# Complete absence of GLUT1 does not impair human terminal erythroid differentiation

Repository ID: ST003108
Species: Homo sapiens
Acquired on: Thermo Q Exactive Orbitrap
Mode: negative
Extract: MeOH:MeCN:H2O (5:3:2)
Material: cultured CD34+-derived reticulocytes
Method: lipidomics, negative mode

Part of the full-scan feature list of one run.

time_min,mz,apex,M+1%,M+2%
3.07,724.4925,2.6e4,-,-
3.08,714.5082,1.4e5,45,-
3.08,842.5908,6.4e4,50,-
3.08,863.5774,6.3e4,72,-
3.08,756.4814,5.6e4,-,-
3.08,881.5206,4.8e4,-,-
3.08,732.5171,4.5e4,-,-
3.08,845.5736,4.1e4,-,-
3.08,908.6024,3.9e4,-,-
3.08,844.6067,3.5e4,-,-
3.08,804.5179,3.4e4,-,-
3.08,848.5990,3.2e4,-,-
3.08,787.5703,3.2e4,-,-
3.08,153.8675,2.8e4,-,-
3.08,197.1289,2.6e4,-,-
3.08,210.1130,1.8e4,-,-
3.09,777.5764,1.4e5,48,-
3.09,840.5758,1.2e5,-,-
3.09,961.6054,1.1e5,66,-
3.09,882.5866,1.0e5,53,-
3.09,938.5830,8.5e4,-,-
3.09,736.4918,8.1e4,-,-
3.09,732.4821,4.9e4,-,-
3.09,809.5537,2.7e4,-,-
3.09,197.1539,2.5e4,-,-
3.09,157.0607,1.9e4,-,-
3.11,395.2436,1.2e5,23,-
3.11,779.5066,8.9e4,-,-
3.11,757.5511,7.2e4,-,-
3.11,866.5920,5.8e4,-,-
3.11,1303.7541,4.3e4,-,-
3.11,1010.5855,4.1e4,-,-
3.11,168.9884,3.4e4,-,-
3.11,215.0092,3.3e4,-,-
3.11,131.0701,2.6e4,-,-
3.11,171.1128,2.3e4,-,-
3.11,145.0858,2.2e4,-,-
3.13,461.3637,1.6e5,-,-
3.13,1125.6880,1.5e5,63,35
3.13,537.4888,6.6e4,-,-
3.13,886.6709,5.5e4,-,-
3.13,910.6163,4.0e4,-,-
3.13,125.0707,2.4e4,-,-
3.13,745.5037,1.6e5,48,-
3.13,893.4915,1.2e5,54,-
3.13,775.5617,8.8e4,-,-
3.13,846.4708,4.2e4,-,-
3.13,915.4760,4.2e4,-,-
3.13,243.1237,3.0e4,-,-
3.14,812.5283,5.9e4,-,-
3.14,1113.6880,4.7e4,-,-
3.14,866.4715,3.6e4,-,-
3.14,231.1347,2.9e4,-,-
3.14,912.4980,2.9e4,-,-
3.14,257.1030,2.7e4,-,-
3.15,886.6165,1.3e5,62,-
3.15,732.4613,1.3e5,-,-
3.15,449.2943,1.1e5,32,-
3.15,885.6045,1.0e5,-,-
3.15,925.4547,8.9e4,71,-
3.15,924.4529,7.4e4,-,-
3.15,806.5345,6.2e4,54,-
3.15,288.9953,2.9e4,-,-
3.15,183.1382,2.4e4,-,-
3.16,818.4915,1.1e5,-,-
3.16,346.1772,9.4e4,-,-
3.16,868.6071,9.0e4,50,-
3.16,866.5441,7.1e4,-,-
3.16,792.5179,5.7e4,-,-
3.16,615.3598,3.9e4,-,-
3.17,719.4660,4.0e4,-,-
3.17,259.1184,2.9e4,-,-
3.19,790.5395,1.1e5,-,-
3.19,742.5387,5.6e4,-,-
3.20,1368.7499,1.5e5,-,-
3.20,671.4662,1.4e5,-,-
3.20,909.5500,1.2e5,86,-
3.20,709.4303,9.6e4,-,-
3.20,241.0560,9.3e4,-,-
3.20,810.9540,7.0e4,-,-
3.20,1158.1712,3.2e4,-,-
3.22,202.8848,1.5e5,-,-
3.22,367.3578,1.5e5,-,-
3.22,947.5896,1.4e5,-,-
3.22,931.5898,1.2e5,86,-
3.22,750.5390,1.1e5,-,-
3.22,306.2004,9.4e4,-,-
3.22,967.1963,9.0e4,-,-
3.22,536.3808,8.7e4,56,-
3.22,283.1915,4.8e4,-,-
3.22,207.1384,4.6e4,-,-
3.22,373.1864,4.3e4,-,-
3.22,226.9941,4.3e4,-,-
3.22,212.1285,4.2e4,-,-
3.22,359.1710,3.9e4,-,-
3.23,868.4846,1.3e5,-,-
3.23,892.5185,1.2e5,71,-
3.23,721.4798,1.2e5,40,-
3.23,697.4812,1.1e5,48,-
3.23,930.5843,1.1e5,-,-
3.23,1205.7503,9.5e4,-,-
3.23,684.4602,7.8e4,-,-
3.23,371.0656,6.1e4,-,-
3.23,635.5626,4.9e4,-,-
3.23,239.2012,2.8e4,-,-
3.24,579.5357,1.3e5,-,-
3.24,914.5129,1.0e5,-,-
3.24,743.1398,8.1e4,-,-
3.24,475.3815,6.4e4,-,-
3.24,135.8934,5.4e4,-,-
3.24,473.2817,4.0e4,-,-
3.24,241.1443,3.7e4,-,-
3.24,383.3167,3.6e4,-,-
3.24,225.1491,2.9e4,-,-
3.25,811.9612,1.3e5,86,-
3.25,953.4847,1.3e5,78,-
3.25,569.4538,5.2e4,-,-
3.25,870.6210,4.3e4,-,-
3.26,800.5503,1.4e5,-,-
3.26,673.4816,1.3e5,61,-
3.26,952.4828,1.2e5,-,-
3.26,876.5809,9.9e4,-,-
3.26,896.5635,8.4e4,-,-
3.27,937.5419,1.1e5,-,-
3.27,819.4968,9.6e4,-,-
3.27,847.5560,7.9e4,-,-
3.27,593.5506,7.3e4,-,-
3.29,315.0751,9.9e4,-,-
3.29,818.4945,7.9e4,-,-
3.29,146.9646,6.1e4,-,-
3.29,539.3254,5.6e4,-,-
3.30,768.5180,1.6e5,-,-
3.30,614.3582,1.3e5,-,-
3.30,595.1202,1.1e5,-,-
3.30,365.1638,1.1e5,-,-
3.30,966.1973,7.4e4,-,-
3.30,339.2902,5.8e4,-,-
3.30,182.0813,5.8e4,-,-
3.32,166.0863,1.6e5,-,-
3.32,467.4099,1.4e5,-,-
3.32,267.0653,1.1e5,-,-
3.32,625.3991,9.1e4,-,-
3.32,245.1026,8.8e4,-,-
3.32,271.1186,7.8e4,-,-
3.32,173.0447,7.5e4,-,-
3.32,171.0652,7.5e4,-,-
3.32,1026.1641,6.4e4,-,-
3.32,207.1132,6.2e4,-,-
3.32,165.0181,6.2e4,-,-
3.32,173.1173,5.7e4,-,-
3.32,159.9775,5.5e4,-,-
3.32,315.1452,5.0e4,-,-
3.32,259.1546,4.2e4,-,-
3.32,313.1658,4.1e4,-,-
3.34,594.3749,1.6e5,39,-
3.34,279.2327,1.3e5,-,-
3.34,228.1598,1.1e5,-,-
3.34,183.1128,9.4e4,-,-
3.34,137.0708,9.0e4,-,-
3.34,283.1663,8.5e4,-,-
3.34,223.1445,8.2e4,-,-
3.34,849.5849,7.9e4,-,-
3.34,148.0755,6.9e4,-,-
3.34,168.1019,6.4e4,-,-
3.34,171.1128,5.3e4,-,-
3.34,285.2070,5.1e4,-,-
3.34,744.1406,4.8e4,-,-
3.34,199.0970,4.8e4,-,-
3.34,875.1455,4.5e4,-,-
3.34,155.0701,4.5e4,-,-
3.34,265.9467,4.4e4,-,-
3.36,230.1394,1.6e5,-,-
3.36,170.1175,1.3e5,-,-
3.36,1473.0664,1.2e5,-,-
3.36,157.0970,8.5e4,-,-
3.36,166.0393,7.6e4,-,-
3.36,1025.1631,5.6e4,-,-
3.36,228.1235,4.7e4,-,-
3.36,411.3479,4.5e4,-,-
3.38,303.2328,1.1e5,-,-
3.38,423.4204,9.2e4,-,-
3.38,243.1597,7.5e4,-,-
3.38,312.0054,7.5e4,-,-
3.38,185.0812,6.8e4,-,-
3.38,273.1347,6.0e4,-,-
3.38,606.4483,5.5e4,-,-
3.40,838.5969,1.7e5,-,-
3.40,591.5718,1.6e5,-,-
3.40,935.6186,8.5e4,-,-
3.40,339.1196,6.4e4,-,-
3.42,882.6187,1.6e5,-,-
3.42,461.3487,5.8e4,-,-
3.42,357.1918,5.1e4,-,-
3.42,301.1656,3.8e4,-,-
3.45,738.5402,1.3e5,-,-
3.45,881.6033,1.3e5,-,-
3.45,1027.1617,5.1e4,-,-
3.45,759.5673,5.0e4,-,-
3.47,866.6285,1.3e5,-,-
3.47,904.6434,1.3e5,92,-
3.47,519.3901,1.1e5,-,-
3.47,240.0583,9.5e4,-,-
3.47,817.6450,8.7e4,-,-
3.47,241.1081,5.5e4,-,-
3.47,224.0317,4.7e4,-,-
3.47,381.3374,3.8e4,-,-
3.49,605.4463,8.7e4,-,-
3.49,314.0781,5.7e4,-,-
3.49,243.1236,4.8e4,-,-
3.51,922.6530,1.1e5,-,-
3.51,909.6344,7.8e4,-,-
3.51,703.5975,7.8e4,-,-
3.51,875.6083,5.2e4,-,-
3.51,227.1287,3.8e4,-,-
3.51,848.5905,3.7e4,-,-
3.52,624.5577,1.0e5,-,-
3.52,771.5719,1.0e5,-,-
3.52,871.6469,8.7e4,-,-
3.52,861.5397,8.0e4,-,-
3.52,790.5693,5.2e4,-,-
3.53,859.6166,1.6e5,42,-
3.53,627.5317,9.0e4,-,-
3.53,675.5206,8.4e4,-,-
3.53,933.6775,6.8e4,-,-
3.53,901.6297,5.0e4,-,-
3.53,169.0974,3.1e4,-,-
3.54,924.6704,9.9e4,-,-
3.54,792.5794,9.7e4,48,-
3.54,608.5626,5.8e4,-,-
3.54,652.5455,1.4e5,-,-
3.54,653.5483,1.4e5,-,-
3.54,835.6182,1.3e5,58,-
3.54,878.5013,1.0e5,-,-
3.54,650.5731,9.5e4,-,-
3.54,651.5208,6.6e4,-,-
3.54,955.5380,5.8e4,-,-
3.54,964.6623,4.8e4,-,-
3.54,926.4707,4.2e4,64,-
3.54,339.2906,2.6e4,-,-
3.55,797.5899,1.4e5,-,-
3.55,857.6788,1.3e5,-,-
3.55,858.6593,9.8e4,-,-
3.55,137.0709,4.3e4,-,-
3.55,216.1238,3.5e4,-,-
3.55,833.5137,3.3e4,-,-
3.55,242.1761,3.1e4,-,-
3.56,846.6791,7.8e4,-,-
3.57,953.6958,1.4e5,62,-
3.57,642.5821,1.2e5,58,-
3.57,971.6538,6.0e4,-,-
3.57,956.6676,4.9e4,-,-
3.57,929.6517,4.8e4,-,-
3.57,763.5896,3.8e4,-,-
3.57,677.4507,3.2e4,-,-
3.57,220.9956,2.5e4,-,-
3.57,723.5946,1.3e5,43,-
3.57,675.6664,1.2e5,46,-
3.57,937.6653,1.0e5,65,-
3.57,493.4993,6.9e4,-,-
3.57,910.6451,6.6e4,-,-
3.57,959.6440,3.5e4,-,-
3.58,900.6813,1.1e5,60,-
3.58,423.4211,9.2e4,-,-
3.58,208.9497,8.6e4,-,-
3.58,731.5969,7.3e4,-,-
3.58,728.6208,7.1e4,72,-
3.58,885.6776,7.0e4,-,-
3.58,864.5775,5.7e4,-,-
3.58,737.5381,5.5e4,-,-
3.58,887.6451,4.4e4,-,-
3.58,895.5078,4.2e4,-,-
3.58,911.6926,3.7e4,-,-
3.58,181.0975,2.8e4,-,-
3.58,236.9918,2.6e4,-,-
3.58,203.9995,2.6e4,-,-
3.58,928.4697,2.4e4,-,-
3.59,960.7058,3.6e4,-,-
3.59,851.5206,3.0e4,-,-
3.59,854.5884,2.6e4,-,-
3.59,143.9903,2.5e4,-,-
3.60,703.5537,8.0e4,-,-
3.60,507.5148,5.8e4,-,-
3.60,191.9832,5.5e4,-,-
3.60,783.6055,5.2e4,-,-
3.60,337.2367,2.6e4,-,-
3.61,678.6049,1.5e5,44,-
3.61,654.5612,5.4e4,-,-
3.62,747.7242,4.4e4,-,-
3.62,238.9480,3.4e4,-,-
3.62,178.0979,2.6e4,-,-
3.62,226.9943,2.4e4,-,-
3.62,240.9247,2.1e4,-,-
3.62,939.6807,8.1e4,64,-
3.62,805.5829,6.6e4,-,-
3.62,913.6627,5.7e4,-,-
3.62,690.6053,4.2e4,-,-
3.62,271.9407,3.5e4,-,-
3.62,223.1449,2.6e4,-,-
3.62,831.5896,2.5e4,-,-
3.62,282.2520,2.3e4,-,-
3.63,730.6367,1.4e5,42,-
3.63,816.5331,1.2e5,57,31
3.63,733.6113,1.1e5,51,-
3.63,793.5326,5.6e4,-,-
3.63,315.1814,2.2e4,-,-
3.63,155.0816,2.1e4,-,-
3.64,877.6731,1.0e5,-,-
3.64,878.6782,1.0e5,47,-
3.64,846.5689,4.6e4,-,-
3.64,788.5216,2.8e4,-,-
3.65,717.7139,7.2e4,53,-
3.65,805.6173,3.5e4,-,-
3.65,244.8968,2.7e4,-,-
3.66,655.5526,8.5e4,44,-
3.66,823.4880,3.0e4,-,-
3.66,826.5591,2.1e4,-,-
3.66,709.6074,1.6e5,45,-
3.66,792.5301,8.2e4,-,-
3.66,451.4525,7.1e4,-,-
3.66,535.5463,5.8e4,36,-
3.66,801.5049,5.1e4,44,-
3.66,683.5965,4.6e4,-,-
3.66,847.6294,2.8e4,-,-
3.66,646.6142,2.8e4,-,-
3.66,827.5225,2.6e4,-,-
3.66,821.6030,2.3e4,-,-
3.67,231.1348,2.7e4,-,-
3.68,690.6413,5.9e4,-,-
3.68,732.6523,3.8e4,-,-
3.68,127.0501,2.0e4,-,-
3.69,549.5622,5.4e4,39,-
3.69,789.7712,4.0e4,-,-
3.69,606.4490,2.8e4,-,-
3.69,209.1292,2.4e4,-,-
3.69,213.9055,2.4e4,-,-
3.69,188.1286,2.3e4,-,-
3.69,918.5514,1.8e4,-,-
3.69,131.0702,1.8e4,-,-
3.69,157.0608,1.8e4,-,-
3.69,288.1820,1.7e4,-,-
3.70,818.5429,2.8e4,-,-
3.70,465.4678,2.5e4,-,-
3.70,172.0971,2.3e4,-,-
3.70,743.5435,2.0e4,-,-
3.70,190.9854,1.9e4,-,-
3.70,429.2137,1.8e4,-,-
3.71,683.5839,7.8e4,57,-
3.71,759.7610,7.2e4,53,-
3.71,797.5503,4.1e4,-,-
3.71,869.5668,2.8e4,-,-
3.71,653.4597,2.4e4,-,-
3.71,171.1130,2.0e4,-,-
3.72,173.0924,2.5e4,-,-
3.72,186.1129,2.2e4,-,-
3.72,692.5225,2.0e4,-,-
3.72,848.5851,3.0e4,-,-
3.72,417.3227,2.4e4,-,-
3.73,577.5935,3.8e4,58,-
3.73,479.4836,3.6e4,-,-
3.73,389.2755,2.2e4,-,-
3.73,873.5978,2.2e4,-,-
3.74,831.8183,3.6e4,-,-
3.74,297.2801,2.2e4,-,-
3.74,415.1980,1.7e4,-,-
3.75,411.3486,2.1e4,-,-
3.75,381.3742,2.0e4,-,-
3.75,159.0653,1.9e4,-,-
3.75,830.5362,1.7e4,-,-
3.75,341.2334,1.7e4,-,-
3.76,702.5434,2.7e4,-,-
3.76,704.5985,2.5e4,-,-
3.76,591.6091,4.3e4,52,-
3.76,706.5728,2.6e4,-,-
3.76,493.4996,2.1e4,-,-
3.76,643.5768,1.8e4,-,-
3.77,801.8080,5.2e4,62,-
3.77,808.5159,1.6e4,-,-
3.78,679.5482,6.1e4,-,-
3.78,179.0739,1.9e4,-,-
3.78,376.1855,1.6e4,-,-
3.79,873.8653,2.5e4,-,-
3.80,507.5151,2.3e4,-,-
3.80,186.1129,2.3e4,-,-
3.80,687.5793,2.1e4,-,-
3.80,403.0004,2.0e4,-,-
3.81,619.6408,4.3e4,38,-
3.81,145.0860,2.0e4,-,-
3.81,159.0766,1.9e4,-,-
3.81,183.1384,1.8e4,-,-
3.81,198.1130,1.7e4,-,-
3.81,134.0461,1.7e4,-,-
3.82,677.5506,1.3e5,-,-
3.82,641.5729,1.2e5,-,-
3.82,704.5697,1.1e5,-,-
3.82,680.5504,2.9e4,-,-
3.82,485.0039,1.6e4,-,-
3.82,633.6560,3.9e4,-,-
3.83,761.5590,5.2e4,61,-
3.83,152.0707,2.1e4,-,-
3.83,287.1506,1.6e4,-,-
